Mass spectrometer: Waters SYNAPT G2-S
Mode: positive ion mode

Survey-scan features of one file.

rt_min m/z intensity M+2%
9.88 329.192 3.4e2 -
9.88 637.244 3.1e2 -
9.88 593.220 2.6e2 -
9.96 162.103 8.4e2 -
9.96 268.851 8.1e2 -
9.96 229.069 6.1e2 -
9.96 191.129 5.1e2 -
9.96 204.125 3.5e2 -
9.96 377.210 3.5e2 -
9.96 420.884 3.1e2 -
9.96 126.092 2.8e2 -
9.96 725.295 2.6e2 -
10.02 429.299 1.7e3 -
10.02 315.178 7.2e2 -
10.02 350.258 5.9e2 -
10.02 336.838 5.5e2 -
10.02 151.087 4.0e2 -
10.02 192.137 3.2e2 -
10.02 259.079 3.1e2 -
10.02 166.135 2.2e2 -
10.07 261.110 1.2e3 -
10.07 213.146 8.0e2 -
10.07 332.331 7.1e2 -
10.07 215.089 6.1e2 -
10.07 284.824 4.9e2 -
10.07 274.170 4.6e2 -
10.07 104.071 4.5e2 -
10.07 107.061 4.1e2 -
10.07 285.131 4.1e2 -
10.07 320.864 3.8e2 -
10.07 498.899 3.3e2 -
10.07 609.256 3.3e2 -
10.07 380.899 2.9e2 -
10.07 192.113 2.6e2 -
10.15 215.126 2.7e3 -
10.15 247.166 4.4e2 -
10.15 304.300 3.7e2 -
10.15 166.108 3.2e2 -
10.21 284.294 2.0e3 -
10.21 174.128 1.2e3 -
10.21 289.125 8.5e2 -
10.21 241.178 4.9e2 -
10.21 631.275 3.3e2 -
10.21 235.131 3.0e2 -
10.21 103.076 2.9e2 -
10.29 427.340 9.9e2 -
10.29 230.143 9.2e2 -
10.29 207.111 7.1e2 -
10.29 222.850 3.6e2 -
10.29 201.111 3.4e2 -
10.29 313.162 3.3e2 -
10.29 370.868 2.2e2 -
10.29 249.145 2.1e2 -
10.29 463.868 1.6e2 -
10.35 317.120 2.9e3 -
10.35 233.078 7.8e2 -
10.35 239.089 5.9e2 -
10.35 376.258 3.1e2 -
10.35 126.086 3.0e2 -
10.35 468.807 2.3e2 -
10.42 158.097 8.9e2 -
10.42 261.132 7.8e2 -
10.42 436.857 5.1e2 -
10.42 234.893 4.2e2 -
10.42 166.109 3.8e2 -
10.42 414.214 3.3e2 -
10.42 204.148 2.3e2 -
10.42 461.141 2.1e2 -
10.42 413.321 1.9e2 -
10.48 339.286 8.1e2 -
10.48 187.097 4.4e2 -
10.48 383.316 4.4e2 -
10.48 401.142 4.2e2 -
10.48 329.228 3.7e2 -
10.48 385.292 3.3e2 -
10.48 199.095 2.6e2 -
10.48 205.143 1.8e2 -
10.54 524.357 2.0e3 -
10.54 123.092 1.6e3 -
10.54 136.022 6.2e2 -
10.54 227.126 4.0e2 -
10.54 289.153 3.6e2 -
10.54 347.133 3.4e2 -
10.54 621.272 3.2e2 -
10.54 565.235 2.6e2 -
10.62 429.239 3.5e3 -
10.62 257.136 1.1e3 -
10.62 243.120 8.2e2 -
10.62 478.837 7.5e2 -
10.62 136.087 7.3e2 -
10.62 165.103 5.8e2 -
10.62 532.848 4.0e2 -
10.62 350.253 3.9e2 -
10.62 207.114 3.6e2 -
10.62 190.134 3.6e2 -
10.62 121.077 3.5e2 -
10.62 126.111 3.4e2 -
10.62 189.051 3.2e2 -
10.62 206.129 2.8e2 -
10.62 705.128 2.4e2 -
10.67 261.131 9.0e2 -
10.67 294.939 4.3e2 -
10.67 386.843 3.4e2 -
10.67 630.779 3.0e2 -
10.67 566.885 2.7e2 -
10.67 493.225 2.6e2 -
10.67 114.092 2.5e2 -
10.67 454.829 2.5e2 -
10.67 136.077 2.3e2 -
10.75 553.382 1.2e3 -
10.75 178.098 2.5e2 -
10.75 681.270 2.4e2 -
10.75 217.145 2.3e2 -
10.75 152.107 2.1e2 -
10.81 201.073 1.1e3 -
10.81 376.219 5.1e2 -
10.81 368.424 4.0e2 -
10.81 396.874 3.5e2 -
10.81 549.191 3.4e2 -
10.81 734.814 3.0e2 -
10.81 265.140 2.2e2 -
10.81 163.086 2.1e2 -
10.89 633.109 3.4e3 -
10.89 638.214 1.7e3 -
10.89 179.119 5.0e2 -
10.89 682.802 4.0e2 -
10.89 285.204 3.9e2 -
10.89 168.114 3.6e2 -
10.89 698.763 3.1e2 -
10.89 177.102 2.2e2 -
10.89 353.079 2.1e2 -
10.95 337.102 5.9e2 -
10.95 331.210 5.7e2 -
10.95 318.124 4.6e2 -
10.95 150.128 3.9e2 -
10.95 165.139 3.4e2 -
10.95 167.080 3.2e2 -
10.95 124.076 3.1e2 -
10.95 245.134 2.9e2 -
10.95 122.072 2.2e2 -
11.00 457.270 2.7e3 -
11.00 441.297 2.2e3 -
11.00 377.120 1.3e3 -
11.00 582.402 9.5e2 -
11.00 277.105 3.2e2 -
11.08 122.097 1.4e3 -
11.08 301.161 7.0e2 -
11.08 182.058 5.9e2 -
11.08 724.782 3.1e2 -
11.08 337.237 3.0e2 -
11.08 138.092 2.7e2 -
11.08 259.093 1.6e2 -
11.14 166.135 4.1e2 -
11.14 135.092 3.8e2 -
11.14 367.153 3.6e2 -
11.14 326.382 3.4e2 -
11.14 127.087 2.8e2 -
11.14 251.046 2.6e2 -
11.14 126.092 2.2e2 -
11.14 189.051 2.1e2 -
11.14 356.188 2.1e2 -
11.14 181.116 1.8e2 -
11.22 734.806 5.2e2 -
11.22 342.860 4.4e2 -
11.22 383.125 3.6e2 -
11.22 399.250 3.3e2 -
11.22 182.191 2.3e2 -
11.27 329.230 2.6e2 -
11.27 182.129 2.4e2 -
11.27 104.071 2.3e2 -
11.27 200.184 2.2e2 -
11.27 329.156 1.6e2 -
11.35 663.452 1.5e3 -
11.35 610.189 4.8e2 -
11.35 705.132 3.2e2 -
11.35 377.214 2.8e2 -
11.35 229.105 2.8e2 -
11.35 178.159 2.5e2 -
11.35 593.213 2.0e2 -
11.35 162.112 1.8e2 -
11.41 354.285 6.6e2 -
11.41 190.109 3.4e2 -
11.41 573.222 2.4e2 -
11.41 132.080 2.3e2 -
11.41 572.835 1.9e2 -
11.47 173.108 3.3e2 -
11.47 172.113 2.8e2 -
11.47 165.048 2.6e2 -
11.47 289.146 2.2e2 -
11.47 317.049 2.2e2 -
11.55 139.098 5.9e2 -
11.55 229.068 4.6e2 -
11.55 255.119 4.6e2 -
11.55 750.771 3.9e2 -
11.55 174.103 3.2e2 -
11.55 152.082 3.0e2 -
11.55 261.073 2.5e2 -
11.55 259.079 2.5e2 -
11.55 634.872 2.4e2 -
11.55 417.116 2.3e2 -
11.55 184.113 1.8e2 -
11.60 147.092 4.4e2 -
11.60 201.111 4.4e2 -
11.60 144.081 4.1e2 -
11.60 292.073 4.0e2 -
11.60 245.116 4.0e2 -
11.60 177.115 3.9e2 -
11.60 412.845 3.4e2 -
11.60 352.102 3.4e2 -
11.60 243.928 3.0e2 -
11.60 175.098 3.0e2 -
11.60 361.243 2.8e2 -
11.60 521.208 1.6e2 -
11.68 357.147 9.2e2 -
11.68 485.300 4.2e2 -
11.68 280.096 3.7e2 -
11.68 509.197 3.3e2 -
11.68 152.108 3.1e2 -
11.68 285.204 3.1e2 -
11.68 126.067 2.3e2 -
11.68 425.138 1.8e2 -
11.74 389.094 4.9e2 -
11.74 371.127 4.0e2 -
11.74 207.125 2.5e2 -
11.74 160.088 2.5e2 -
11.74 177.139 2.3e2 -
11.74 220.145 2.1e2 -
11.74 126.111 1.9e2 -
11.82 373.120 8.2e2 -
11.82 342.863 5.4e2 -
11.82 163.123 4.4e2 -
11.82 203.129 3.7e2 -
11.82 565.234 2.6e2 -
11.82 549.200 2.6e2 -
11.82 181.095 2.5e2 -
11.82 359.205 2.2e2 -
11.82 391.156 2.0e2 -
11.82 553.221 1.8e2 -
11.87 303.105 5.4e2 -
11.87 230.249 5.0e2 -
11.87 136.023 4.6e2 -
11.87 365.130 4.0e2 -
11.87 409.270 2.4e2 -
11.87 782.731 2.3e2 -
11.87 688.743 1.7e2 -
11.93 779.149 9.9e2 61
11.93 421.147 7.5e2 -
11.93 630.785 5.0e2 -
11.93 167.118 3.1e2 -
11.93 217.145 2.5e2 -
11.93 140.082 2.5e2 -
11.93 402.357 2.4e2 -
11.93 329.195 2.3e2 -
11.93 126.077 2.1e2 -
11.93 159.093 1.9e2 -
11.93 138.055 1.3e2 -
12.01 289.068 9.0e2 -
12.01 758.216 5.4e2 -
12.01 166.952 3.4e2 -
12.01 617.249 2.5e2 -
12.01 113.071 2.4e2 -
12.07 137.108 1.1e3 -
12.07 133.077 3.7e2 -
12.07 156.080 3.1e2 -
12.07 674.762 2.9e2 -
12.07 421.316 2.7e2 -
12.07 566.891 2.6e2 -
12.07 377.176 2.6e2 -
12.07 229.107 2.1e2 -
12.07 724.772 2.0e2 -
12.15 514.878 4.2e2 -
12.15 289.156 3.8e2 -
12.15 150.092 3.4e2 -
12.15 286.952 3.4e2 -
12.15 301.141 3.2e2 -
12.15 192.114 3.1e2 -
12.15 218.130 2.9e2 -
12.15 337.232 2.9e2 -
12.15 368.424 2.8e2 -
12.15 370.869 2.8e2 -
12.15 175.123 2.7e2 -
12.15 164.108 2.6e2 -
12.15 171.064 2.3e2 -
12.15 192.150 2.1e2 -
12.15 373.220 2.1e2 -
12.15 193.109 1.9e2 -
12.15 172.153 1.9e2 -
12.20 125.083 2.5e3 -
12.20 148.113 5.4e2 -
12.20 151.123 5.1e2 -
12.20 130.066 5.0e2 -
12.20 292.074 3.9e2 -
12.20 595.237 3.2e2 -
12.20 533.221 2.2e2 -
12.20 153.069 2.2e2 -
12.20 192.911 2.1e2 -
12.20 282.280 1.8e2 -
12.20 123.102 1.8e2 -
12.28 505.167 3.8e2 -
12.28 380.899 3.5e2 -
12.28 284.332 2.8e2 -
12.28 192.139 2.8e2 -
12.28 604.779 2.2e2 -
12.28 752.784 2.1e2 -
12.28 334.100 2.0e2 -
12.28 207.003 1.9e2 -
12.34 181.108 3.5e2 -
12.34 612.180 3.0e2 -
12.39 149.108 4.0e2 -
12.39 285.129 3.1e2 -
12.39 313.164 2.7e2 -
12.39 548.824 2.7e2 -
12.39 831.679 2.6e2 -
12.39 317.045 2.0e2 -
12.39 338.107 1.7e2 -
12.47 176.119 6.5e2 -
12.47 164.119 6.1e2 -
12.47 598.842 4.1e2 -
12.47 373.221 3.8e2 -
12.47 227.126 3.7e2 -
12.47 208.146 2.3e2 -
12.47 768.755 2.3e2 -
12.47 313.233 2.1e2 -
12.47 128.144 2.0e2 -
12.53 614.815 4.9e2 -
12.53 154.098 3.7e2 -
12.53 126.078 3.7e2 -
12.53 103.076 3.2e2 -
12.53 359.203 2.9e2 -
12.53 167.079 2.4e2 -
12.53 273.131 2.2e2 -
12.53 719.521 1.9e2 -
12.53 595.736 1.9e2 -
12.61 125.108 1.9e3 -
12.61 333.094 1.1e3 -
12.61 139.124 7.1e2 -
12.61 761.568 7.1e2 -
12.61 271.188 7.0e2 -
12.61 766.760 5.0e2 -
12.61 161.107 4.2e2 -
12.61 305.158 4.1e2 -
12.61 287.147 3.4e2 -
12.61 174.102 3.3e2 -
12.61 313.214 2.7e2 -
12.61 143.959 2.6e2 -
12.61 162.129 2.0e2 -
12.67 179.064 1.3e3 -
12.67 271.154 7.9e2 -
12.67 114.092 3.7e2 -
12.67 802.805 3.6e2 -
12.67 194.129 3.3e2 -
12.67 430.388 3.1e2 -
12.67 240.003 2.9e2 -
12.67 173.108 2.3e2 -
12.67 259.903 2.1e2 -
12.67 104.072 2.1e2 -
12.74 152.119 8.1e2 -
12.74 230.248 6.8e2 -
12.74 292.070 4.9e2 -
12.74 220.110 4.4e2 -
12.74 172.112 3.2e2 -
12.74 251.125 2.7e2 -
12.74 167.082 2.7e2 -
12.74 304.298 2.6e2 -
12.74 175.085 2.4e2 -
12.74 262.180 2.2e2 -
12.74 358.835 1.8e2 -
12.80 138.103 1.3e3 -
12.80 236.168 5.1e2 -
12.80 182.190 4.1e2 -
12.80 258.279 3.7e2 -
12.80 259.153 3.0e2 -
12.80 356.192 2.9e2 -
12.80 255.977 2.3e2 -
12.80 232.169 2.2e2 -
12.80 140.069 2.0e2 -
12.80 245.116 1.9e2 -
12.80 308.209 1.8e2 -
12.86 206.886 4.1e2 -
12.86 179.119 3.2e2 -
12.86 277.105 3.1e2 -
12.86 435.165 3.1e2 -
12.86 376.259 2.8e2 -
12.86 617.246 2.7e2 -
12.86 178.159 2.7e2 -
12.86 353.208 2.6e2 -
12.86 168.139 2.1e2 -
12.86 302.080 2.0e2 -
12.94 483.179 7.9e2 -
12.94 187.095 6.5e2 -
12.94 201.074 6.5e2 -
12.94 285.129 4.4e2 -
12.94 499.151 4.2e2 -
12.94 283.225 4.1e2 -
12.94 415.152 3.8e2 -
12.94 582.866 3.8e2 -
12.94 637.242 3.1e2 -
12.94 126.086 3.1e2 -
12.94 845.693 2.8e2 -
12.94 199.095 2.8e2 -
